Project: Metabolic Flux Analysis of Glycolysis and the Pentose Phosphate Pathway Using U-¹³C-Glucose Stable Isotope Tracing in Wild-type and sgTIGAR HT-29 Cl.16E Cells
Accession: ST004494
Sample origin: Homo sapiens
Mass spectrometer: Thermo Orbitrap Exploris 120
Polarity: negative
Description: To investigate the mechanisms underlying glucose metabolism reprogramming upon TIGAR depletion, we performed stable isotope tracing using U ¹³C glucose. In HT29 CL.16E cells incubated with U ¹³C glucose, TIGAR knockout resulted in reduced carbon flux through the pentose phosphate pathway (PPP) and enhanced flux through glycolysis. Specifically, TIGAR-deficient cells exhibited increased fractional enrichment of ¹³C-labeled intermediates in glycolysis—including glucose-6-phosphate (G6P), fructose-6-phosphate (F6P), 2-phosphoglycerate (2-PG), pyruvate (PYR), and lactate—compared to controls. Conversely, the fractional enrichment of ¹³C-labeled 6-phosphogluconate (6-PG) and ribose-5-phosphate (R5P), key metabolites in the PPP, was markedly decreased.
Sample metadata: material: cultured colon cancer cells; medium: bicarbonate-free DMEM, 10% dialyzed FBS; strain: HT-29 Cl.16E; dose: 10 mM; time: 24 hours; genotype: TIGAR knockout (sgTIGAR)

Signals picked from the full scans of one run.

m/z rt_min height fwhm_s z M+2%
168.989 6.36 7.9e5 2 - -
303.083 6.36 5.5e5 3 1 -
281.038 6.37 1.2e6 4 - -
96.970 6.37 9.3e5 13 - -
317.099 6.37 5.5e5 3 1 20
275.017 6.37 2.8e5 4 - -
280.034 6.37 2.1e5 4 - -
88.988 6.37 3.9e5 9 - -
119.017 6.38 6.2e5 2 - -
265.086 6.38 2.0e5 3 - -
136.024 6.39 1.5e6 12 - -
133.014 6.39 7.1e5 11 - -
269.100 6.39 3.2e5 2 - -
268.096 6.39 2.6e5 2 - -
266.090 6.39 2.5e5 3 - -
356.068 6.39 4.7e5 2 1 6
359.078 6.39 3.3e5 2 1 -
261.073 6.40 1.6e6 3 1 10
194.906 6.40 1.5e6 7 - -
354.061 6.40 9.9e5 2 1 4
358.075 6.40 3.1e5 3 - -
146.966 6.41 4.7e5 3 - -
195.906 6.41 2.6e5 8 1 -
271.057 6.42 5.5e5 3 1 7
410.038 6.42 2.4e5 4 - -
407.028 6.42 2.5e5 3 - -
116.929 6.42 7.0e5 7 - -
135.021 6.42 5.2e5 2 - -
134.895 6.42 4.0e5 12 - -
617.113 6.42 3.2e5 3 1 26
402.011 6.42 3.0e5 4 - -
409.034 6.42 2.3e5 3 - -
194.906 6.43 1.7e6 2 - -
616.110 6.43 4.4e5 3 - -
615.107 6.43 4.0e5 3 - -
610.090 6.43 2.6e5 3 1 -
272.883 6.44 2.6e5 8 - -
141.017 6.44 1.7e6 12 - -
146.966 6.44 7.5e5 2 - -
143.991 6.44 2.6e5 6 - -
78.959 6.45 4.9e5 1 - -
92.034 6.45 3.0e5 1 - -
179.029 6.46 2.0e5 12 - -
747.085 6.47 1.0e6 4 1 10
119.017 6.47 5.2e5 3 - -
625.037 6.47 3.5e5 3 1 10
143.991 6.47 2.1e5 2 - -
752.102 6.47 1.5e6 3 1 39
630.054 6.47 5.2e5 3 1 39
774.084 6.47 3.9e5 4 1 48
742.068 6.47 3.8e5 3 1 13
769.067 6.47 2.9e5 3 1 10
168.989 6.48 8.3e5 7 - -
112.012 6.48 5.8e5 2 - -
178.026 6.49 5.8e5 2 - -
119.017 6.49 4.3e5 3 - -
177.023 6.49 3.6e5 2 - -
134.036 6.50 4.5e5 2 - -
177.023 6.51 7.9e5 3 - -
89.015 6.51 7.2e5 4 - -
172.009 6.51 2.4e5 1 - -
112.052 6.52 6.6e5 14 1 -
298.010 6.52 3.5e5 3 - -
188.968 6.52 2.6e5 1 - -
196.031 6.52 2.1e5 4 - -
299.007 6.52 1.3e6 3 - -
297.000 6.52 1.1e6 3 - -
343.061 6.52 5.3e5 4 - -
298.004 6.52 5.1e5 4 - -
135.012 6.52 3.4e5 4 - -
296.004 6.52 2.6e5 4 - -
337.041 6.52 2.3e5 4 - -
378.991 6.52 2.2e5 3 - -
294.993 6.53 7.0e5 5 1 -
299.014 6.53 6.1e5 3 - -
300.017 6.53 5.4e5 3 - -
92.034 6.53 3.9e5 6 - -
341.054 6.53 3.7e5 4 - -
377.988 6.53 3.1e5 4 - -
342.057 6.53 6.0e5 3 - -
88.040 6.53 4.6e5 4 - -
339.047 6.53 2.9e5 4 - -
134.009 6.53 2.3e5 4 - -
498.962 6.53 2.0e5 4 - -
111.020 6.54 7.0e5 2 - -
504.943 6.54 3.9e5 5 - -
203.023 6.54 3.9e5 5 - -
78.959 6.54 1.8e6 8 - -
511.967 6.54 1.2e6 5 - -
255.473 6.54 1.1e6 5 1 -
564.952 6.54 6.3e5 5 1 -
574.975 6.54 4.5e5 5 - -
756.951 6.54 3.0e5 3 2 -
112.023 6.54 2.6e5 4 - -
509.960 6.55 9.3e5 5 - -
251.962 6.55 4.3e5 3 - -
512.462 6.55 3.2e5 4 1 -
235.974 6.55 3.1e5 7 - -
533.936 6.55 3.1e5 4 - -
591.951 6.55 2.4e5 4 - -
408.012 6.55 1.3e6 6 - -
217.003 6.55 1.2e6 6 - -
168.989 6.55 9.4e5 6 - -
114.030 6.55 8.4e5 2 - -
409.015 6.55 7.1e5 5 - -
500.468 6.55 6.8e5 4 2 -
501.471 6.55 6.3e5 4 2 -
510.964 6.55 5.7e5 5 - -
594.961 6.55 4.8e5 5 1 21
534.952 6.55 4.2e5 5 - -
593.958 6.55 4.2e5 5 - -
533.949 6.55 3.5e5 5 - -
509.948 6.55 2.4e5 2 - -
522.450 6.55 2.2e5 3 2 -
397.920 6.56 1.9e6 5 1 13
569.969 6.56 1.8e6 5 - -
512.970 6.56 1.6e6 5 - -
415.931 6.56 1.2e6 5 - -
570.972 6.56 1.1e6 5 - -
486.975 6.56 5.4e5 4 - -
512.957 6.56 4.6e5 4 - -
534.939 6.56 3.9e5 5 1 -
256.974 6.56 2.4e5 7 - -
497.959 6.56 2.3e5 3 - -
255.469 6.56 2.0e5 3 - -
255.975 6.56 1.5e6 5 - -
117.019 6.56 9.7e5 3 - -
111.020 6.56 7.3e5 3 - -
113.027 6.56 6.5e5 4 - -
73.030 6.56 5.9e5 4 - -
499.966 6.56 4.4e5 3 - -
202.026 6.56 3.6e5 7 1 -
550.955 6.56 2.3e5 2 - -
511.459 6.56 2.3e5 3 - -
254.470 6.56 8.5e5 5 2 -
402.995 6.56 5.0e5 5 - -
511.954 6.56 2.9e5 5 2 -
531.929 6.56 2.0e5 4 - -
616.942 6.57 2.0e5 5 - -
531.942 6.57 2.8e5 5 1 -
113.027 6.59 5.0e5 3 - -
562.553 6.59 3.1e5 3 - -
192.023 6.60 1.2e6 2 - -
175.025 6.60 5.7e5 2 - -
157.014 6.60 5.4e5 2 - -
565.562 6.60 2.3e5 5 2 -
179.029 6.60 1.2e6 5 - -
203.087 6.60 7.8e5 2 - -
198.041 6.60 4.2e5 11 - -
634.130 6.60 3.7e5 6 - -
129.019 6.60 3.3e5 7 - -
87.009 6.60 6.2e5 7 - -
564.058 6.60 5.5e5 2 - -
91.050 6.60 4.2e5 27 - -
89.024 6.60 3.0e5 42 - -
177.023 6.61 8.2e5 4 - -
86.033 6.61 2.9e5 6 - -
88.040 6.61 2.8e5 38 - -
561.549 6.61 2.2e5 5 - -
340.055 6.61 8.2e5 4 1 -
89.043 6.61 6.0e5 6 - -
298.070 6.61 3.1e5 5 - -
297.067 6.61 2.9e5 3 2 -
345.072 6.61 2.4e5 4 - -
310.587 6.62 1.8e6 3 2 -
338.049 6.62 1.8e6 3 1 10
274.096 6.62 1.6e6 3 - -
308.074 6.62 1.5e6 3 2 -
638.144 6.62 1.3e6 6 - -
136.024 6.62 8.6e5 8 - -
309.578 6.62 8.2e5 3 - -
254.078 6.62 6.1e5 3 - -
563.054 6.62 4.5e5 4 2 -
564.559 6.62 3.8e5 3 2 -
118.014 6.62 3.4e5 4 - -
176.019 6.62 3.0e5 11 - -
256.085 6.62 3.0e5 3 - -
131.026 6.62 2.9e5 6 - -
85.029 6.62 2.8e5 5 - -
317.063 6.62 2.7e5 3 - -
312.097 6.62 2.6e5 3 - -
133.005 6.62 2.6e5 6 - -
625.179 6.62 2.5e5 2 - -
259.095 6.62 2.4e5 3 - -
130.023 6.62 2.3e5 6 - -
566.564 6.62 2.1e5 4 2 -
197.034 6.62 2.0e5 4 - -
178.026 6.62 1.6e6 6 - -
306.077 6.62 1.4e6 4 - -
276.102 6.62 1.3e6 3 - -
203.087 6.62 1.3e6 3 - -
137.028 6.62 1.1e6 3 - -
175.016 6.62 8.5e5 6 - -
89.015 6.62 7.2e5 6 - -
143.046 6.62 7.0e5 4 - -
636.137 6.62 6.6e5 6 - -
310.090 6.62 5.7e5 4 - -
311.084 6.62 4.4e5 2 2 -
132.029 6.62 3.2e5 7 - -
258.092 6.62 2.4e5 3 - -
318.066 6.62 2.4e5 4 - -
304.061 6.63 2.0e6 4 - -
306.067 6.63 1.4e6 4 - -
90.019 6.63 1.2e6 6 - -
639.147 6.63 1.1e6 6 - -
308.083 6.63 8.9e5 3 1 57
342.062 6.63 8.6e5 3 - -
201.071 6.63 8.2e5 4 1 18
133.033 6.63 7.1e5 6 - -
311.094 6.63 6.8e5 4 - -
134.036 6.63 6.7e5 5 - -
275.099 6.63 6.3e5 3 - -
343.066 6.63 6.1e5 4 - -
279.112 6.63 4.6e5 3 - -
278.109 6.63 3.8e5 3 - -
562.051 6.63 3.3e5 4 - -
296.063 6.63 3.3e5 3 - -
344.069 6.63 2.4e5 2 - -
299.073 6.63 2.2e5 3 - -
300.579 6.63 2.0e5 2 - -
637.140 6.63 1.4e6 6 - -
277.106 6.63 1.1e6 4 - -
309.077 6.63 1.1e6 4 - -
128.035 6.63 6.4e5 5 - -
88.012 6.63 5.6e5 5 - -
299.575 6.63 3.2e5 3 2 -
624.175 6.63 2.9e5 3 - -
313.100 6.63 2.5e5 3 - -
152.047 6.63 2.3e5 2 - -
635.134 6.64 1.4e6 6 - -
633.127 6.64 1.4e6 6 - -
640.151 6.64 1.1e6 6 - -
173.009 6.64 6.2e5 7 - -
643.161 6.64 4.0e5 6 - -
644.164 6.64 3.3e5 5 - -
298.572 6.64 3.2e5 4 - -
318.568 6.64 2.3e5 3 - -
209.155 6.64 2.1e5 4 - -
312.086 6.64 2.0e5 4 - -
641.091 6.64 2.8e5 233 - -
281.038 6.65 1.3e6 5 - -
74.025 6.65 2.5e5 36 - -
642.158 6.65 6.4e5 6 - -
641.154 6.65 6.3e5 6 - -
130.999 6.65 2.1e5 7 - -
667.064 6.66 2.9e5 3 - -
669.073 6.66 2.8e5 3 - -
280.034 6.66 2.3e5 3 - -
645.167 6.66 2.3e5 5 - -
96.970 6.66 4.4e5 26 - -
92.034 6.66 3.7e5 12 - -
672.082 6.66 3.0e5 4 - -
671.079 6.66 2.9e5 5 - -
674.089 6.66 2.3e5 3 1 -
661.129 6.67 3.8e5 3 - -
673.086 6.67 2.6e5 3 - -
279.022 6.67 2.2e5 4 - -
670.073 6.67 2.0e5 5 - -
657.116 6.67 3.9e5 4 1 109
655.108 6.67 3.7e5 3 1 -
112.012 6.68 1.4e6 2 - -
660.126 6.68 3.5e5 4 - -
442.017 6.68 5.2e5 4 - -
130.087 6.68 3.3e5 102 - -
662.133 6.68 2.6e5 4 - -
449.041 6.69 6.0e5 4 1 27
112.052 6.69 5.9e5 6 - -
447.034 6.69 6.7e5 4 - -
116.929 6.69 4.4e5 2 - -
137.028 6.70 9.4e5 2 - -
448.037 6.70 7.8e5 4 - -
78.959 6.70 7.8e5 4 - -
136.024 6.71 7.6e5 6 - -
194.906 6.71 1.5e6 2 - -
189.040 6.71 4.4e5 3 - -
141.017 6.74 1.7e6 7 - -
146.966 6.74 8.2e5 4 - -
272.883 6.74 3.0e5 5 - -
194.906 6.75 1.7e6 4 - -
116.929 6.76 7.1e5 4 - -
168.989 6.78 7.6e5 4 - -
113.016 6.78 1.2e6 2 - -
89.015 6.78 2.2e5 4 - -
111.009 6.79 1.9e6 4 - -
295.984 6.79 1.4e6 4 - -
175.016 6.79 3.7e5 2 - -
90.019 6.79 3.7e5 4 - -
177.023 6.79 3.5e5 1 - -
134.036 6.79 2.5e5 4 - -
612.046 6.79 1.0e6 4 1 -
112.012 6.79 9.5e5 1 - -
294.993 6.79 4.6e5 3 1 -
624.040 6.79 2.1e5 3 - -
635.533 6.79 2.0e5 4 - -
410.018 6.79 9.5e5 4 - -
317.966 6.79 3.8e5 3 - -
297.000 6.79 3.7e5 4 - -
118.041 6.79 3.6e5 4 - -
402.995 6.79 2.7e5 4 - -
658.017 6.79 2.6e5 5 - -
114.019 6.80 1.6e6 4 - -
615.056 6.80 1.5e6 4 1 4
411.022 6.80 1.2e6 4 1 3
113.016 6.80 1.2e6 2 - -
589.061 6.80 7.9e5 4 - -
408.012 6.80 7.3e5 4 - -
301.014 6.80 6.1e5 4 1 8
78.959 6.80 5.6e5 2 - -
177.023 6.80 4.7e5 2 - -
409.015 6.80 3.9e5 4 - -
607.029 6.80 3.7e5 4 1 22
89.043 6.80 3.7e5 4 - -
203.087 6.80 3.2e5 4 - -
659.020 6.80 3.1e5 5 - -
92.034 6.80 2.8e5 2 - -
624.542 6.80 2.6e5 3 2 -
584.044 6.80 2.4e5 3 - -
656.010 6.80 2.2e5 5 1 -
88.988 6.80 2.2e5 16 - -
629.011 6.80 2.1e5 4 1 -
614.053 6.80 1.3e6 4 - -
637.038 6.80 1.1e6 4 1 -
634.028 6.80 6.7e5 4 - -
202.079 6.80 6.1e5 4 - -
112.052 6.80 5.7e5 4 1 -
635.031 6.80 4.8e5 4 - -
134.895 6.80 4.7e5 15 - -
173.009 6.80 3.8e5 3 1 -
87.009 6.80 2.9e5 4 - -
194.030 6.81 1.9e6 2 - -
112.012 6.81 9.9e5 2 - -
636.035 6.81 9.4e5 5 - -
168.989 6.81 9.0e5 3 - -
300.010 6.81 6.9e5 4 - -
299.007 6.81 3.7e5 4 - -
133.033 6.81 2.1e5 4 - -
120.032 6.81 2.3e5 2 - -
178.026 6.82 8.3e5 4 - -
179.029 6.82 7.4e5 4 - -
175.016 6.82 3.6e5 3 - -
92.034 6.82 3.1e5 6 - -
137.028 6.82 7.8e5 4 - -
194.906 6.84 1.5e6 1 - -
137.028 6.84 8.0e5 4 - -
136.024 6.84 6.3e5 5 - -
477.994 6.84 5.5e5 8 - -
194.906 6.85 1.7e6 4 - -
195.906 6.85 2.8e5 14 - -
272.883 6.85 2.5e5 12 - -
116.929 6.86 7.6e5 34 - -
481.004 6.86 3.5e5 7 - -
201.026 6.87 6.1e5 6 - -
500.979 6.88 2.6e5 8 1 -
500.966 6.88 2.3e5 8 - -
478.997 6.88 7.5e5 8 1 -
143.991 6.88 4.2e5 4 - -
194.906 6.89 1.4e6 2 - -
92.034 6.92 2.4e5 2 - -
194.906 6.92 1.3e6 2 - -
201.026 6.93 5.5e5 9 - -
387.026 6.94 2.3e5 14 1 -
305.023 6.96 3.0e5 39 - -
143.991 6.98 5.9e5 10 1 -
168.989 7.02 7.5e5 7 - -
92.034 7.02 2.4e5 8 - -
194.906 7.06 9.4e5 3 - -
174.108 7.06 2.3e5 3 - -
337.111 7.07 2.3e5 10 - -
255.108 7.07 1.3e6 9 - -
258.082 7.07 9.9e5 7 - -
120.032 7.07 2.0e5 40 - -
131.083 7.08 1.5e6 4 - -
369.198 7.08 5.9e5 5 1 -
231.063 7.08 2.9e5 8 1 37
419.114 7.08 2.9e5 11 1 -
154.947 7.09 3.3e5 53 - -
501.117 7.10 2.2e5 12 1 -
143.991 7.10 4.5e5 3 - -
168.989 7.11 8.2e5 3 - -
112.052 7.11 5.2e5 3 - -
143.991 7.13 4.9e5 1 - -
141.017 7.14 1.8e6 4 - -
168.989 7.16 7.7e5 4 - -
112.052 7.16 4.7e5 2 - -
91.050 7.16 2.4e5 83 - -
143.991 7.17 5.5e5 3 - -
194.906 7.18 9.3e5 6 - -
141.017 7.19 1.8e6 2 - -
92.034 7.20 2.3e5 4 - -
194.906 7.22 9.7e5 6 - -
143.991 7.22 6.0e5 3 - -
112.052 7.22 4.9e5 14 - -
168.989 7.22 8.2e5 4 - -
143.991 7.25 6.0e5 2 - -
223.020 7.26 2.3e5 39 - -
143.991 7.27 6.2e5 1 1 -
92.034 7.27 2.1e5 3 - -
168.989 7.29 8.2e5 3 - -
143.991 7.29 6.3e5 1 - -
92.034 7.30 2.1e5 3 - -
